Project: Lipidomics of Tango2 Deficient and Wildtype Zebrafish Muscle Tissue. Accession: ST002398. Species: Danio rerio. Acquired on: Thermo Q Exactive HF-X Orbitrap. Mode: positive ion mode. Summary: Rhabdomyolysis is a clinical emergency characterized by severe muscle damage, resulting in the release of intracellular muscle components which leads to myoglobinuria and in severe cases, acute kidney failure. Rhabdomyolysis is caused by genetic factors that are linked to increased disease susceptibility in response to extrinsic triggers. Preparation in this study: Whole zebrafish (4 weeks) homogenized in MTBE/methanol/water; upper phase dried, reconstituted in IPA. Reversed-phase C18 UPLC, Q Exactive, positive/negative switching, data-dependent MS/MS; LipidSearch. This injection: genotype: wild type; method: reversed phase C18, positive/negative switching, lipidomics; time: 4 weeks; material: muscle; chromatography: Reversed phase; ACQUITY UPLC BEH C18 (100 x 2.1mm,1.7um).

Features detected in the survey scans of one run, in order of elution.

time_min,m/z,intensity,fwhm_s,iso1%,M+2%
1.10,258.1103,1.6e7,19,-,-
1.12,239.1061,3.9e7,6,-,-
1.12,485.3589,1.0e7,7,28,-
1.12,585.3756,4.5e6,6,-,-
1.12,650.3953,2.5e6,12,-,-
1.12,302.1963,2.3e6,6,-,-
1.14,550.3414,3.6e7,13,31,6
1.14,291.0700,1.9e7,6,10,-
1.14,470.3843,1.6e7,12,29,-
1.14,204.1232,1.1e7,17,-,-
1.14,229.1548,1.0e7,5,-,-
1.14,236.0780,8.3e6,13,-,-
1.14,365.1057,7.1e6,8,-,-
1.14,599.3907,7.0e6,5,35,-
1.14,1109.5878,6.3e6,5,-,-
1.14,261.0881,6.2e6,6,-,-
1.14,381.3153,5.8e6,13,30,-
1.14,316.2120,5.7e6,10,-,-
1.14,241.1547,4.9e6,5,-,-
1.14,218.1388,4.7e6,8,-,-
1.14,497.2932,4.7e6,12,-,-
1.14,202.1803,3.8e6,5,-,-
1.14,578.3725,3.8e6,5,-,-
1.14,435.3472,3.0e6,6,-,-
1.14,306.0810,3.0e6,6,-,-
1.14,283.0700,3.0e6,5,-,-
1.14,985.6657,2.8e6,5,-,-
1.14,305.2476,2.8e6,10,-,-
1.14,291.2319,2.6e6,6,-,-
1.14,232.1544,2.5e6,19,-,-
1.14,218.0673,2.5e6,13,-,-
1.14,415.3208,2.3e6,6,-,-
1.16,1147.5424,1.6e7,4,49,34
1.16,555.2968,1.1e7,6,31,-
1.16,1131.5691,9.8e6,5,64,-
1.16,1087.6054,9.1e6,5,73,-
1.16,1082.6497,6.7e6,5,68,37
1.16,318.0810,6.7e6,8,-,-
1.16,1125.5602,6.1e6,5,67,50
1.16,457.3289,6.0e6,6,25,-
1.16,686.3655,5.5e6,6,37,-
1.16,1103.5792,5.1e6,9,62,-
1.16,740.2496,5.0e6,6,-,-
1.16,1007.6468,4.6e6,5,-,-
1.16,313.0519,3.7e6,5,-,-
1.16,670.3607,3.3e6,8,-,-
1.18,491.3137,4.7e7,11,30,7
1.18,609.2267,4.4e7,11,32,22
1.18,307.0440,2.7e7,5,10,-
1.18,571.2711,1.0e7,9,33,-
1.18,257.1473,9.5e6,6,-,-
1.18,1163.5164,9.4e6,6,52,41
1.18,702.3400,4.3e6,8,-,-
1.18,329.0260,4.1e6,5,-,-
1.18,334.0549,3.9e6,6,-,-
1.18,667.1855,3.8e6,5,-,-
1.18,365.1575,3.4e6,6,-,-
1.18,322.0550,3.3e6,6,-,-
1.18,756.2236,3.3e6,5,-,-
1.18,453.2097,3.1e6,6,-,-
1.18,246.1701,2.8e6,17,-,-
1.18,497.2362,2.8e6,13,-,-
1.18,409.1839,2.7e6,8,-,-
1.18,570.4373,2.7e6,12,-,-
1.18,568.4213,2.4e6,9,-,-
1.18,1179.4902,2.4e6,11,67,-
1.20,584.4525,7.4e6,15,38,-
1.20,373.1262,4.7e6,15,-,-
1.20,505.2051,4.6e6,16,-,-
1.20,664.4104,4.4e6,13,37,-
1.20,435.1630,3.9e6,16,-,-
1.20,447.1631,3.3e6,15,-,-
1.20,358.2281,3.2e6,5,-,-
1.20,567.2410,2.7e6,13,-,-
1.20,625.2820,2.7e6,12,-,-
1.23,419.1680,1.4e7,15,20,8
1.23,357.1312,1.0e7,14,16,-
1.23,431.1681,8.5e6,15,20,-
1.23,372.2438,7.4e6,5,-,-
1.23,493.2046,6.4e6,15,26,-
1.23,549.2310,6.4e6,15,-,-
1.23,361.1260,6.3e6,15,-,-
1.23,489.2104,6.2e6,16,-,-
1.23,429.1533,4.6e6,14,-,-
1.23,355.1156,4.5e6,15,-,-
1.23,551.2466,4.3e6,15,-,-
1.23,529.2060,4.0e6,15,-,-
1.23,433.1837,3.9e6,14,-,-
1.23,371.1470,3.8e6,14,-,-
1.23,491.1896,3.8e6,15,-,-
1.23,561.2313,3.7e6,15,-,-
1.23,387.1422,3.6e6,14,-,-
1.23,605.2574,3.3e6,15,-,-
1.23,563.2469,3.2e6,15,38,-
1.23,485.1794,3.2e6,15,-,-
1.23,299.0893,3.2e6,15,-,-
1.23,617.2574,2.7e6,14,-,-
1.23,375.1420,2.7e6,14,-,-
1.23,503.1899,2.7e6,15,-,-
1.23,507.2204,2.7e6,12,-,-
1.23,665.3137,2.6e6,14,-,-
1.23,681.3093,2.6e6,14,-,-
1.23,517.2068,2.6e6,16,-,-
1.23,385.1260,2.5e6,15,-,-
1.23,461.1795,2.4e6,16,-,-
1.23,575.2459,2.4e6,15,-,-
1.23,432.0644,2.4e6,12,-,-
1.23,416.0907,2.3e6,7,-,-
1.23,721.3403,2.3e6,15,-,-
1.25,345.1312,1.7e7,14,16,-
1.25,475.1945,9.8e6,15,22,-
1.25,533.2366,8.8e6,15,26,-
1.25,471.1997,8.2e6,15,25,-
1.25,415.1731,7.2e6,15,-,-
1.25,413.1574,6.9e6,14,21,-
1.25,487.1947,6.6e6,15,22,-
1.25,531.2211,6.3e6,15,25,-
1.25,545.2368,6.3e6,14,-,-
1.25,589.2624,6.2e6,14,-,-
1.25,417.1525,5.6e6,14,19,-
1.25,591.2781,5.1e6,15,29,-
1.25,399.1419,4.6e6,15,-,-
1.25,547.2524,4.3e6,14,-,-
1.25,473.1791,4.3e6,15,-,-
1.25,501.2109,4.0e6,15,-,-
1.25,607.2723,4.0e6,15,-,-
1.25,603.2781,3.9e6,15,-,-
1.25,647.3038,3.8e6,15,31,-
1.25,535.2522,3.7e6,12,-,-
1.25,543.2211,3.7e6,16,-,-
1.25,359.1469,3.6e6,15,-,-
1.25,587.2471,3.6e6,16,-,-
1.25,531.2579,3.4e6,17,-,-
1.25,327.1204,3.4e6,15,-,-
1.25,663.2988,3.4e6,14,-,-
1.25,619.2725,3.3e6,15,-,-
1.25,287.0892,3.1e6,14,-,-
1.25,411.1791,2.8e6,12,-,-
1.25,271.0943,2.8e6,15,-,-
1.25,547.2154,2.6e6,16,-,-
1.25,569.2364,2.6e6,16,-,-
1.25,659.3040,2.5e6,14,-,-
1.25,381.1314,2.4e6,14,-,-
1.25,661.2835,2.4e6,15,-,-
1.25,649.3191,2.4e6,14,-,-
1.25,541.2424,2.3e6,15,-,-
1.25,643.2738,2.3e6,15,-,-
1.25,519.2214,2.3e6,14,-,-
1.25,383.3312,2.3e6,7,-,-
1.27,477.2101,8.1e6,15,24,-
1.27,455.2045,5.1e6,16,-,-
1.27,527.2264,4.6e6,16,29,-
1.27,427.1725,4.5e6,15,-,-
1.27,485.2159,3.5e6,16,-,-
1.27,575.2838,3.4e6,17,-,-
1.27,339.1207,3.4e6,14,-,-
1.27,601.2625,3.4e6,14,-,-
1.27,445.1839,3.3e6,16,-,-
1.27,645.2886,3.2e6,14,-,-
1.27,631.3088,3.2e6,18,-,-
1.27,499.1958,3.2e6,14,-,-
1.27,411.1419,3.1e6,14,-,-
1.27,699.4057,3.1e6,11,45,-
1.27,585.2676,2.9e6,15,-,-
1.27,483.2000,2.9e6,15,-,-
1.27,629.2931,2.9e6,15,-,-
1.27,705.3453,2.6e6,14,-,-
1.27,491.2256,2.5e6,16,-,-
1.27,346.2532,2.4e6,5,-,-
1.27,353.1360,2.4e6,14,-,-
1.27,559.2526,2.4e6,15,-,-
1.27,703.3314,2.4e6,12,-,-
1.27,427.2091,2.3e6,17,-,-
1.27,423.1780,2.3e6,14,-,-
1.27,569.2743,2.2e6,17,-,-
1.29,459.1995,1.2e7,15,26,-
1.29,401.1576,1.1e7,14,21,-
1.29,403.1732,1.1e7,14,19,-
1.29,515.2262,7.8e6,15,31,-
1.29,517.2419,7.8e6,15,-,-
1.29,385.1627,7.4e6,15,23,-
1.29,457.1837,7.2e6,15,24,-
1.29,397.1626,5.8e6,15,20,-
1.29,573.2677,5.4e6,18,35,-
1.29,473.2152,5.2e6,16,23,-
1.29,513.2108,4.7e6,15,27,-
1.29,341.1363,4.2e6,15,-,-
1.29,443.1684,4.1e6,14,-,-
1.29,461.2150,3.9e6,15,-,-
1.29,469.1839,3.9e6,15,-,-
1.29,455.1684,3.8e6,15,-,-
1.29,453.1888,3.7e6,15,-,-
1.29,343.1154,3.6e6,14,-,-
1.29,497.2159,3.6e6,15,-,-
1.29,439.1733,3.6e6,15,-,-
1.29,369.1313,3.6e6,15,-,-
1.29,511.2314,3.2e6,17,-,-
1.29,417.1887,3.2e6,14,-,-
1.29,441.1522,2.9e6,14,-,-
1.29,557.2367,2.7e6,15,-,-
1.29,439.2095,2.7e6,15,-,-
1.29,381.1674,2.6e6,15,-,-
1.29,395.1467,2.5e6,15,-,-
1.32,329.1362,5.4e6,12,-,-
1.32,429.1888,2.5e6,15,-,-
1.32,467.2052,2.5e6,12,-,-
1.36,502.2441,7.3e6,11,33,-
1.36,441.1887,6.9e6,15,-,-
1.36,443.2045,5.8e6,17,-,-
1.36,499.2312,5.5e6,17,26,-
1.36,529.2421,5.3e6,16,-,-
1.36,518.2754,4.9e6,11,40,-
1.36,399.1780,4.0e6,14,-,-
1.36,557.2735,3.9e6,18,-,-
1.36,501.2469,3.8e6,15,-,-
1.36,369.1685,3.5e6,18,-,-
1.36,571.2509,3.3e6,17,-,-
1.36,457.2202,3.2e6,15,-,-
1.36,555.2577,3.2e6,15,-,-
1.36,587.2839,3.0e6,16,-,-
1.36,204.1344,3.0e6,19,-,-
1.36,518.2465,2.6e6,15,-,-
1.36,367.1520,2.5e6,15,-,-
1.39,441.1313,1.1e7,14,25,-
1.39,513.2477,3.9e6,21,-,-
1.39,414.2153,3.4e6,13,-,-
1.39,713.4219,2.8e6,11,-,-
1.39,483.2364,2.7e6,17,-,-
1.39,497.2527,2.5e6,17,-,-
1.43,409.1623,3.1e7,15,26,-
1.43,404.2068,1.8e7,11,25,-
1.43,486.2855,6.1e6,12,31,-
1.43,267.1227,5.6e6,13,21,-
1.43,357.2498,3.9e6,24,-,-
1.43,811.3094,3.8e6,8,37,-
1.45,255.1591,2.3e6,11,-,-
1.48,451.3734,7.8e6,10,67,-
1.48,376.2596,6.9e6,13,22,-
1.48,453.3886,3.2e6,10,56,-
1.57,488.2773,6.9e6,14,29,-
1.62,270.3156,4.5e6,24,-,-
1.67,387.1934,3.7e7,16,22,3
1.67,331.1307,1.6e7,16,16,-
1.67,425.1496,1.1e7,13,20,6
1.67,362.3266,7.7e6,26,24,-
1.69,490.2933,6.9e6,16,30,-
1.69,409.1756,4.9e6,11,21,-
1.72,381.2514,2.5e6,16,21,-
1.74,240.2323,1.4e7,17,16,-
1.74,272.2586,5.1e6,16,19,-
1.74,850.5437,4.4e6,14,49,18
1.74,343.2956,4.4e6,17,20,-
1.76,559.1733,3.2e6,20,34,-
1.76,230.2480,2.7e6,16,15,-
1.81,554.2647,1.6e7,18,27,-
1.81,304.3000,7.2e6,23,24,-
1.81,420.3108,4.5e6,15,27,-
1.81,479.2169,2.7e6,17,34,-
1.81,539.2423,2.3e6,23,-,-
1.83,538.2908,1.5e7,18,30,-
1.83,504.3085,6.2e6,17,29,-
1.83,385.3177,5.1e6,20,22,-
1.83,498.2980,2.7e6,17,-,-
1.88,1033.6256,4.5e6,7,58,-
1.90,474.2617,6.2e6,17,30,-
1.90,333.2423,5.4e6,17,30,-
1.93,492.3086,8.1e6,18,30,8
1.93,382.2740,3.8e6,19,33,-
1.93,555.2364,3.5e6,39,44,-
1.95,371.1982,3.7e6,18,30,-
1.97,537.2256,7.0e6,22,33,7
1.99,298.3468,1.5e7,25,23,-
1.99,505.2336,3.7e6,12,26,-
1.99,521.2513,2.8e6,21,49,-
1.99,545.3326,2.5e6,14,-,-
2.02,564.3062,2.2e7,19,34,-
2.02,580.2800,2.0e7,18,32,-
2.02,1059.6416,1.5e7,14,61,-
2.02,499.2691,4.7e6,20,-,-
2.02,548.3320,4.6e6,19,-,-
2.02,1083.6417,3.7e6,8,50,-
2.02,446.3265,3.7e6,16,34,-
2.02,524.3127,2.9e6,19,-,-
2.02,521.2060,2.3e6,18,29,-
2.04,480.3083,5.9e6,20,30,-
2.06,556.2801,5.4e7,19,31,9
2.06,1035.6415,2.6e7,8,56,23
2.06,422.3264,2.1e7,16,27,4
2.06,497.2067,5.1e6,18,29,-
2.06,549.3387,4.3e6,22,-,-
2.06,1109.6590,3.8e6,7,53,-
2.08,1085.6572,1.6e7,8,67,24
2.08,481.2328,1.2e7,16,24,-
2.08,500.3133,1.1e7,18,31,-
2.08,524.3326,1.0e7,19,29,-
2.08,1057.6255,2.6e6,22,64,-
2.11,500.2775,9.1e6,16,32,-
2.11,359.2579,6.9e6,16,23,-
2.11,267.1720,4.2e6,14,-,-
2.11,505.3134,3.3e6,20,-,-
2.13,335.2580,1.8e7,19,25,3
2.13,660.4900,3.0e6,15,34,-
2.13,1011.6423,2.6e6,8,56,-
2.13,608.2964,2.5e6,22,30,-
2.15,498.2589,2.7e6,19,-,-
2.18,476.2773,1.8e7,18,32,-
2.18,616.4631,4.5e6,23,-,-
2.18,539.2619,2.3e6,25,-,-
2.22,468.3087,2.2e7,19,24,5
2.22,506.3244,1.2e7,23,28,8
2.22,572.4365,5.8e6,23,-,-
2.24,582.2960,5.7e6,22,-,-
2.27,528.4105,7.5e6,22,31,-
2.29,268.2635,8.8e6,20,22,-
2.29,300.2897,3.4e6,18,21,-
2.29,371.3269,2.9e6,20,29,-
2.31,590.3219,3.8e7,20,34,7
2.31,606.2959,2.6e7,22,35,-
2.31,484.3846,9.7e6,20,26,-
2.31,1087.6732,8.7e6,8,74,35
2.31,574.3481,8.0e6,19,34,-
2.31,1135.6737,7.3e6,9,74,31
2.31,531.2483,6.8e6,20,32,7
2.31,532.2803,6.3e6,20,29,13
2.31,550.3269,5.5e6,20,43,-
2.31,1061.6551,4.9e6,23,65,-
2.31,1111.6747,3.4e6,12,60,22
2.31,547.2220,2.3e6,20,-,-
2.33,398.3265,4.4e6,19,-,-
2.33,489.2273,4.0e6,19,36,-
2.33,476.3133,2.4e6,16,41,-
2.36,440.3582,7.4e6,19,29,-
2.36,1013.6575,3.4e6,11,57,15
2.36,461.2875,2.9e6,20,26,-
2.36,500.3322,2.2e6,18,29,-
2.38,332.3311,1.3e7,14,26,-
2.38,448.3422,3.4e6,20,-,-
2.38,353.1958,3.0e6,23,21,-
2.40,526.2931,2.1e7,18,30,-
2.40,385.2737,1.4e7,19,28,4
2.40,379.3056,3.8e6,16,23,-
2.40,396.3320,3.5e6,18,25,-
2.40,401.2875,3.0e6,16,23,-
2.42,566.3220,8.1e6,20,31,-
2.42,548.2747,2.6e6,15,33,-
2.45,335.2789,3.0e6,18,22,-
2.45,1063.6721,3.0e6,16,-,-
2.45,504.3052,2.5e6,21,-,-
2.47,425.2145,2.3e6,19,22,-
2.49,482.3243,3.8e7,24,29,5
2.49,386.3266,2.8e6,16,24,-
2.52,424.3422,1.3e7,18,30,4
2.54,558.2959,2.0e7,19,31,8
2.54,526.3481,9.4e6,19,29,-
2.54,1039.6731,8.5e6,10,59,20
2.54,483.2485,7.2e6,18,22,5
2.54,502.3288,7.1e6,19,27,5
2.54,502.2930,5.6e6,21,28,-
2.54,361.2737,4.5e6,19,-,-
2.56,571.3592,1.3e7,35,19,3
2.63,326.3782,1.6e7,29,21,3
2.68,337.2737,9.6e6,19,24,-
2.70,478.2932,9.4e6,20,25,5
2.77,508.3403,5.0e7,26,29,4
2.77,281.2952,7.9e6,24,18,-
2.77,530.3224,2.4e6,24,34,-
2.80,546.3559,3.3e7,22,32,6
2.80,539.2411,1.0e7,22,34,9
2.80,523.2671,9.3e6,21,36,6
2.82,282.2793,5.1e6,24,19,-
2.89,279.2796,1.4e7,22,19,2
2.89,284.3312,8.9e6,22,21,-
2.89,653.3007,6.8e6,14,33,7
2.89,596.3715,6.0e6,26,39,-
2.91,503.3196,5.3e6,23,21,-
2.91,525.2469,4.3e6,23,-,-
2.91,491.2981,3.8e6,23,-,-
2.91,543.3439,3.5e6,22,-,-
2.91,558.3422,3.0e6,14,36,-
2.91,383.2769,2.5e6,19,21,-
2.93,377.2688,3.8e6,21,28,-
2.93,584.3950,3.3e6,23,45,-
2.96,544.3637,3.3e6,18,35,-
3.03,359.2769,3.3e6,19,-,-
3.05,353.2686,3.2e6,19,-,-
3.07,251.0468,5.3e6,19,12,-
3.09,400.3422,1.1e7,19,30,-
3.09,475.2973,7.6e6,18,28,-
3.09,419.2346,3.4e6,14,23,-
3.09,307.1091,2.2e6,9,-,-
3.12,507.2720,4.8e7,23,35,7
3.12,363.1718,4.2e6,15,20,-
3.12,577.3688,2.6e6,21,-,-
3.12,529.3674,2.4e6,9,-,-
3.14,523.2460,5.4e7,23,31,-
3.14,518.3223,4.7e7,22,30,-
3.14,1017.6885,3.5e7,21,56,19
3.14,991.6726,3.1e7,8,54,15
3.14,534.2961,1.5e7,20,32,-
3.14,502.3479,1.4e7,20,25,-
